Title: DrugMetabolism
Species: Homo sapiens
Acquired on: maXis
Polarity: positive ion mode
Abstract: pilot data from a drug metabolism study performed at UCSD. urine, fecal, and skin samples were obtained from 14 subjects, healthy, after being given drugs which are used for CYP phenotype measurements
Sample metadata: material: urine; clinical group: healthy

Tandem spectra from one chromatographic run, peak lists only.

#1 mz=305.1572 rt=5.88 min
168.0980/0.08
188.0113/0.06
202.0177/0.09
206.1222/0.10
209.8966/0.06
214.8690/0.06
222.8640/0.05
226.1725/0.05
234.8949/0.07
239.1057/0.06
244.0231/0.09
244.8992/0.08
252.9077/0.10
263.8898/0.06
264.7921/0.06
268.9070/0.06
270.9261/0.05
277.1351/0.08
282.8800/0.10
284.8875/0.06
298.9128/0.13
305.1553/1.00

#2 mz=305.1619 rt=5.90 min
74.9564/0.05
149.0963/0.07
160.0416/0.08
167.1053/0.09
175.0726/0.06
221.9882/0.05
232.8908/0.07
252.8862/0.06
252.9100/0.10
254.8967/0.09
262.8882/0.14
262.9695/0.05
280.9011/0.12
282.9005/0.18
283.8877/0.08
303.1418/0.11
303.3210/0.05
305.1599/1.00

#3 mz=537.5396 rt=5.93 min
117.9578/0.09
237.0124/0.07
241.1776/0.08
279.1285/0.06
281.1667/0.06
281.2986/0.10
282.2790/0.39
283.2844/0.15
284.2626/0.07
284.8028/0.06
290.7881/0.06
296.1592/0.08
299.3006/0.28
301.8082/0.06
337.0934/0.07
337.9353/0.07
343.1232/0.06
348.9373/0.07
381.7856/0.06
384.3313/0.07
399.0069/0.07
426.8057/0.09
453.7562/0.08
471.6886/0.06
471.8151/0.06
479.2239/0.06
483.0553/0.06
489.8012/0.19
489.8436/0.12
493.2978/0.06
506.8272/0.06
507.8295/0.06
517.3120/0.08
531.0335/0.07
535.3282/0.06
537.5403/1.00

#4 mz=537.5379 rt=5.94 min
82.9366/0.09
184.8906/0.11
190.9012/0.07
227.0942/0.08
234.0244/0.06
262.8580/0.06
269.8150/0.06
270.8240/0.07
281.1341/0.06
281.3016/0.13
282.2787/1.00
283.2787/0.31
284.8148/0.05
285.2850/0.09
297.2969/0.08
299.3073/0.35
300.3100/0.17
319.2341/0.06
330.7307/0.06
339.9105/0.05
347.1853/0.08
363.1707/0.07
379.8029/0.09
400.8787/0.06
407.0075/0.07
426.8018/0.10
471.7926/0.06
471.9932/0.07
489.8061/0.14
490.1753/0.07
490.7724/0.07
491.7737/0.07
493.0683/0.07
523.4048/0.06
535.3143/0.09
537.5397/0.59

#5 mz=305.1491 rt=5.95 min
80.9394/0.22
183.9912/0.18
191.8750/0.24
192.8941/0.24
207.0026/0.28
208.8718/0.19
220.8732/0.25
234.8943/0.34
236.8922/0.33
253.9030/0.31
257.8867/0.17
261.0697/0.32
263.8871/0.38
268.8958/0.20
272.9045/0.29
280.9030/1.00
282.8976/0.52
298.9112/0.46
303.1109/0.51
303.1471/0.51

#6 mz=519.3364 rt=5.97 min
180.0628/0.06
181.0878/0.08
190.8958/0.06
203.0810/0.07
235.0476/0.17
257.2060/0.07
291.1191/0.19
330.8436/0.07
337.1141/0.05
347.1772/0.54
348.1832/0.07
349.1835/0.08
402.2302/0.05
403.2440/0.65
404.2421/0.41
405.2430/0.04
457.7753/0.04
458.7284/0.05
459.3024/1.00
459.3639/0.04
460.3050/0.39
461.3189/0.04
481.2642/0.07
482.2956/0.07
499.3353/0.04

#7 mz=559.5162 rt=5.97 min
77.8924/0.03
80.9420/0.04
97.0954/0.04
172.1024/0.05
215.1065/0.04
217.9767/0.05
229.1827/0.03
231.0814/0.04
251.1294/0.03
330.8594/0.04
337.0936/0.03
366.9453/0.03
391.1940/0.03
404.7182/0.04
405.8427/0.03
407.9601/0.04
443.7983/0.03
454.9543/0.05
490.7235/0.03
542.1161/0.07
556.2383/0.03
557.3086/0.05
559.5215/1.00

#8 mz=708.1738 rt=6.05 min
101.0041/0.04
184.0680/0.04
196.9975/0.05
208.0260/0.04
223.0599/0.05
225.0569/0.06
251.0088/0.04
266.9961/0.06
285.0106/0.04
287.0150/0.07
298.0703/0.05
302.0559/0.04
330.9175/0.04
343.9947/0.05
355.0786/0.04
356.0757/0.08
357.0703/0.07
358.1018/0.04
359.0722/0.05
361.0305/0.05
371.0932/0.09
372.0906/0.07
373.1376/0.05
374.0930/0.12
375.0978/0.10
417.0621/0.05
427.8969/0.06
431.0850/0.13
432.0835/0.11
447.1279/0.06
448.1189/0.15
449.1490/0.04
538.6887/0.04
667.2429/0.04
704.5513/0.04
708.1710/1.00

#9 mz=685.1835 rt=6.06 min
167.0517/0.16
175.1316/0.18
207.0334/0.09
221.0823/0.25
223.0630/0.46
225.0433/0.12
239.0950/0.12
243.0801/0.09
266.9653/0.11
285.0111/0.23
297.0798/0.12
299.0643/0.12
299.0927/0.10
337.1023/0.11
341.0150/0.11
342.0327/0.13
342.7714/0.09
355.0687/1.00
356.0853/0.15
357.0722/0.37
359.0237/0.44
360.0272/0.20
371.1002/0.33
371.1613/0.11
372.0977/0.13
373.1081/0.21
429.0876/0.92
430.0928/0.27
431.0863/0.32
445.1260/0.54
446.1281/0.19
447.1073/0.10
448.1163/0.13
459.7433/0.09
505.1234/0.09
683.4393/0.14

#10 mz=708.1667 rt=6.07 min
167.0659/0.03
208.0307/0.04
225.0475/0.05
226.0491/0.03
227.0423/0.03
268.0034/0.03
283.0499/0.04
297.0755/0.05
298.0836/0.04
299.0662/0.05
300.0610/0.03
355.0667/0.07
356.0686/0.05
357.0658/0.10
358.0662/0.03
359.0650/0.04
359.2410/0.04
361.0272/0.04
371.1081/0.03
372.1067/0.07
373.1051/0.10
374.0938/0.07
375.0997/0.04
376.0879/0.03
430.0902/0.03
431.0899/0.09
432.0917/0.09
433.0764/0.03
446.1473/0.03
447.1185/0.05
448.1231/0.03
451.1124/0.03
533.4703/0.03
559.5063/0.03
575.1649/0.04
708.1686/1.00

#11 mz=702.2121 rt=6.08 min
223.0611/0.39
224.0613/0.16
225.0409/0.08
281.0502/0.15
285.0120/0.07
286.0105/0.09
297.0793/0.10
297.1081/0.08
298.0776/0.10
299.0586/0.26
337.1084/0.06
339.2855/0.11
341.0197/0.05
355.0730/0.40
356.0667/0.13
357.0662/0.08
360.0303/0.12
364.2492/0.06
371.0585/0.05
371.1009/1.00
372.1009/0.34
373.0477/0.07
373.0937/0.08
374.0914/0.07
374.1354/0.06
429.0924/0.35
430.0978/0.09
431.0930/0.17
445.1171/0.46
446.1230/0.29
447.1176/0.08
448.1052/0.06
519.1359/0.06
561.5258/0.09
639.7109/0.06
702.2079/0.06

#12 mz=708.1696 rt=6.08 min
93.0485/0.08
175.0705/0.06
184.0704/0.09
223.0598/0.06
225.0692/0.05
267.9961/0.05
287.0059/0.12
297.0668/0.05
298.0766/0.05
300.0621/0.05
301.0719/0.07
309.1194/0.05
342.0062/0.05
349.1086/0.05
355.0751/0.08
356.0807/0.05
357.0762/0.11
358.0568/0.06
359.0613/0.06
361.0230/0.06
370.9398/0.05
373.1023/0.08
374.0953/0.06
402.9546/0.05
405.1640/0.06
446.1273/0.08
447.1419/0.07
466.1412/0.06
474.3627/0.05
674.0554/0.06
691.3564/0.06
692.2620/0.05
703.9103/0.06
705.3143/0.06
705.5554/0.05
708.1693/1.00

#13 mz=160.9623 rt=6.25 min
77.9176/0.05
116.9683/0.05
117.9550/0.46
118.9627/0.12
120.0280/0.07
135.9653/0.06
142.9487/0.05
148.9515/0.04
150.9553/0.06
160.9614/1.00

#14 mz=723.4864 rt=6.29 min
383.1421/0.04
439.2087/0.04
495.2612/0.21
496.2678/0.08
551.3309/0.23
552.3347/0.11
607.3868/0.21
608.3848/0.10
609.4080/0.04
663.4521/1.00
664.4645/0.36
665.4625/0.06
685.4374/0.13
686.4417/0.04

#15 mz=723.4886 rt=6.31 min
383.1418/0.07
439.2002/0.08
495.2667/0.15
496.2680/0.09
551.3282/0.24
552.3361/0.10
607.3933/0.30
608.4008/0.26
609.3965/0.04
663.4557/1.00
664.4576/0.67
665.4615/0.13
685.4368/0.30
686.4354/0.12

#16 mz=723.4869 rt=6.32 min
383.1442/0.05
439.2059/0.10
495.2674/0.15
496.2737/0.04
551.3285/0.20
552.3318/0.07
607.3907/0.30
608.3962/0.15
663.4534/1.00
664.4580/0.56
665.4653/0.10
685.4368/0.26
686.4413/0.06

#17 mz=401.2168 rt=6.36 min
83.0198/0.10
137.1293/0.08
147.1184/0.05
163.0715/0.06
190.9079/0.08
205.9740/0.05
221.1638/0.04
248.8085/0.05
287.9663/0.06
299.1622/0.07
319.3134/0.06
327.9847/0.05
340.9109/0.09
352.6784/1.00
353.1787/0.16
353.6788/0.25
354.1712/0.08
354.6875/0.05
356.0318/0.05
357.2473/0.05
357.9910/0.09
358.2406/0.07
374.6885/0.08
377.0059/0.10
377.6970/0.07
378.0031/0.09
378.4553/0.07
379.0274/0.09
387.0045/0.20
389.7095/0.12
390.2249/0.12
398.8359/0.05
399.1098/0.11
399.2607/0.06
399.3078/0.08
401.2119/0.07

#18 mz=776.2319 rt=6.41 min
114.0609/0.08
149.0439/0.05
167.0558/0.04
223.0606/0.34
224.0610/0.07
225.0466/0.08
226.0414/0.04
281.0470/0.06
285.0075/0.18
297.0823/0.19
299.0601/0.35
300.0611/0.05
341.0099/0.04
355.0693/0.72
356.0706/0.25
357.0709/0.17
359.0273/0.27
360.0324/0.11
371.1008/1.00
372.0989/0.49
373.0944/0.28
374.1049/0.08
429.0870/0.22
430.0854/0.12
431.0883/0.06
432.0827/0.04
445.1216/0.47
446.1186/0.16
447.1204/0.13
503.1071/0.18
504.1043/0.04
505.1106/0.09
519.1377/0.09
741.2020/0.06
742.1889/0.04
743.1905/0.05

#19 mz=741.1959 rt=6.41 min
147.0653/0.13
149.0423/0.31
151.0406/0.20
167.0519/0.30
221.0847/0.09
225.0410/0.25
239.0967/0.36
240.0960/0.15
241.0930/0.12
266.9983/0.17
281.0516/0.50
282.0491/0.14
295.0984/0.10
299.0610/1.00
300.0623/0.35
301.0580/0.32
301.0965/0.11
313.1164/0.10
326.9639/0.12
341.0172/0.27
342.0222/0.14
355.0680/0.37
357.0600/0.17
359.0280/0.31
360.0264/0.17
402.9877/0.09
415.0339/0.32
416.0346/0.09
417.0349/0.13
429.0887/0.54
430.0891/0.22
431.0866/0.29
503.1046/0.75
504.1077/0.47
505.0989/0.24
506.1083/0.10

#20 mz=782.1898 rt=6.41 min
184.0707/0.15
223.0636/0.27
224.0614/0.22
225.0601/0.21
226.0428/0.12
266.9910/0.12
281.0515/0.11
282.0513/0.16
285.0101/0.12
287.0081/0.13
297.0753/0.17
298.0826/0.18
299.0589/0.30
300.0699/0.13
301.0618/0.26
302.0538/0.15
355.0651/0.89
356.0679/0.27
357.0734/0.57
358.0616/0.21
359.0680/0.18
360.0270/0.18
361.0282/0.17
371.1025/0.33
372.1020/0.43
373.0995/0.96
375.1096/0.13
430.0531/0.11
430.0956/0.13
431.0922/0.24
432.0890/0.20
445.1216/0.12
447.1198/0.36
663.4639/0.11
779.2317/0.17
782.1844/1.00

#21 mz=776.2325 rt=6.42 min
114.0618/0.05
223.0602/0.24
224.0599/0.05
225.0415/0.05
227.0379/0.05
267.0000/0.06
281.0525/0.05
285.0051/0.13
297.0805/0.22
298.0815/0.10
299.0628/0.36
300.0619/0.12
341.0176/0.10
355.0716/0.75
356.0698/0.22
357.0661/0.14
359.0295/0.12
360.0415/0.04
361.0291/0.08
371.1006/1.00
372.0981/0.44
373.0992/0.20
374.1002/0.08
389.1097/0.04
429.0905/0.30
430.0930/0.07
431.0848/0.06
445.1188/0.41
446.1209/0.26
447.1221/0.13
503.1089/0.13
504.1076/0.13
505.1141/0.05
519.1358/0.11
741.1909/0.07
776.2274/0.13

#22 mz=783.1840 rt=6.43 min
149.0509/0.06
166.0887/0.05
208.0161/0.06
209.0166/0.09
211.0107/0.06
223.0654/0.05
224.0674/0.08
227.0348/0.11
261.1131/0.05
282.0528/0.06
285.0052/0.10
299.0631/0.11
301.0615/0.06
303.0587/0.07
337.1104/0.06
338.1195/0.05
356.0606/0.10
357.0661/0.17
358.0626/0.18
359.0701/0.06
361.0563/0.06
371.1023/0.13
373.0942/0.13
374.1042/0.19
430.0894/0.09
432.1120/0.06
448.1325/0.10
449.1155/0.12
451.1235/0.06
505.0992/0.07
506.1184/0.08
507.0979/0.07
613.9901/0.06
681.5244/0.06
781.1887/1.00
783.1858/0.66

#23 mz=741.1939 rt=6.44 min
147.0633/0.13
149.0408/0.09
225.0645/0.12
226.0408/0.07
268.9793/0.07
281.0473/0.22
283.0666/0.09
285.0030/0.11
285.0237/0.08
286.0172/0.09
297.0935/0.08
299.0612/1.00
300.0612/0.49
301.0587/0.12
341.0155/0.08
343.0140/0.08
344.9718/0.09
355.0695/0.39
356.0650/0.16
359.0295/0.12
360.0336/0.16
361.0196/0.23
399.2570/0.07
401.9752/0.10
415.0392/0.30
416.0360/0.12
429.0824/0.35
431.0866/0.28
470.0523/0.07
477.3297/0.08
503.1114/0.18
504.1035/0.14
505.1077/0.14
507.0416/0.07
549.0442/0.08
659.0347/0.11

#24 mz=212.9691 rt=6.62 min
89.0548/0.13
90.0590/0.05
108.9875/0.06
109.9258/0.09
133.0795/0.06
133.9836/0.09
134.0872/0.05
134.9650/0.04
151.0937/0.07
152.9330/0.34
154.1266/0.05
154.9301/0.12
170.9429/0.34
173.9401/0.05
176.9858/0.08
188.9558/0.13
195.1205/1.00

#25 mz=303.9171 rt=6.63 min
155.1151/0.11
161.1314/0.11
174.8878/0.07
175.8940/0.07
199.8922/0.07
218.8671/0.10
218.9205/0.10
232.8746/0.10
234.8916/0.26
235.8922/0.07
236.8853/0.09
236.9090/0.20
238.9060/0.10
244.0244/0.11
244.8719/0.07
245.8824/0.12
250.8850/0.11
252.9014/0.21
253.8867/0.08
253.9090/0.11
254.9005/0.07
262.8866/0.16
263.8828/0.09
264.8832/0.16
264.9147/0.13
266.9135/0.11
268.9069/0.10
271.9117/0.08
278.9043/0.16
280.8992/1.00
281.8857/0.14
282.9046/0.07
285.8951/0.12
298.9116/0.12
300.8444/0.10
302.2644/0.10

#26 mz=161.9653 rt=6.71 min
102.0857/0.24
117.9575/1.00
118.9563/0.85
127.9515/0.35
143.0824/0.41
143.9632/0.44
161.9666/0.40

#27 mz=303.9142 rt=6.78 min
162.9697/0.13
170.9489/0.09
191.8899/0.18
203.8804/0.12
212.8995/0.11
218.8937/0.11
219.8856/0.29
221.8641/0.14
228.9534/0.13
231.7480/0.10
232.8677/0.14
234.9056/0.27
235.8927/0.30
236.8935/0.20
244.8881/0.16
252.9053/0.61
253.9006/0.19
256.9864/0.10
262.8901/0.24
264.8849/0.26
272.9072/0.09
278.9072/0.16
279.0591/0.10
280.8979/1.00
281.9042/0.12
282.9070/0.32
298.9141/0.45
300.9140/0.31
302.2979/0.10

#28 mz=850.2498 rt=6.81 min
223.0632/0.30
224.0594/0.07
267.0044/0.06
281.0487/0.14
283.0301/0.06
285.0099/0.14
297.0804/0.21
298.0806/0.12
299.0625/0.14
341.0171/0.14
344.9828/0.06
355.0701/0.98
356.0710/0.35
357.0665/0.11
358.0694/0.05
359.0287/0.15
360.0287/0.05
361.0319/0.06
371.1016/1.00
372.1029/0.38
373.0989/0.25
374.0852/0.07
389.1114/0.06
429.0876/0.30
430.0867/0.10
431.0862/0.07
445.1208/0.44
446.1210/0.28
447.1211/0.15
503.1096/0.09
504.1126/0.06
506.1095/0.05
519.1422/0.11
815.2290/0.05
816.2059/0.07
850.2505/0.07

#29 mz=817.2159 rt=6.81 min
91.0531/0.07
147.0593/0.07
149.0390/0.11
150.0466/0.06
207.0323/0.06
221.0835/0.20
225.0357/0.06
226.9021/0.07
239.0935/0.34
240.0921/0.09
266.9935/0.13
285.0086/0.07
295.1029/0.10
299.0607/0.42
301.0602/0.08
341.0195/0.11
342.0182/0.08
355.0695/1.00
356.0798/0.28
357.0701/0.14
373.0809/0.14
401.9912/0.09
415.0191/0.08
417.0399/0.06
429.0882/0.21
430.0917/0.12
431.0913/0.06
489.0540/0.08
503.1037/0.14
504.1057/0.13
505.1030/0.08
519.0546/0.06
563.0638/0.07
577.1434/0.08
578.1276/0.08
814.7050/0.06

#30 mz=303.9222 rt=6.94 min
102.0572/0.09
135.9221/0.12
169.0881/0.09
191.8866/0.21
195.0988/0.09
207.0179/0.09
209.8932/0.10
218.9027/0.09
219.8591/0.09
222.9534/0.14
231.8777/0.13
232.8787/0.09
232.9001/0.09
234.8933/0.29
235.8994/0.18
244.8824/0.20
244.9894/0.08
245.8570/0.12
246.2115/0.12
250.8863/0.13
252.9028/0.36
253.9099/0.08
254.9202/0.10
255.9060/0.12
262.8680/0.09
262.8898/0.28
263.8976/0.09
264.8814/0.26
270.9018/0.13
279.9589/0.10
280.9030/1.00
281.9085/0.21
282.9002/0.26
285.0380/0.09
286.8973/0.11
298.9154/0.18
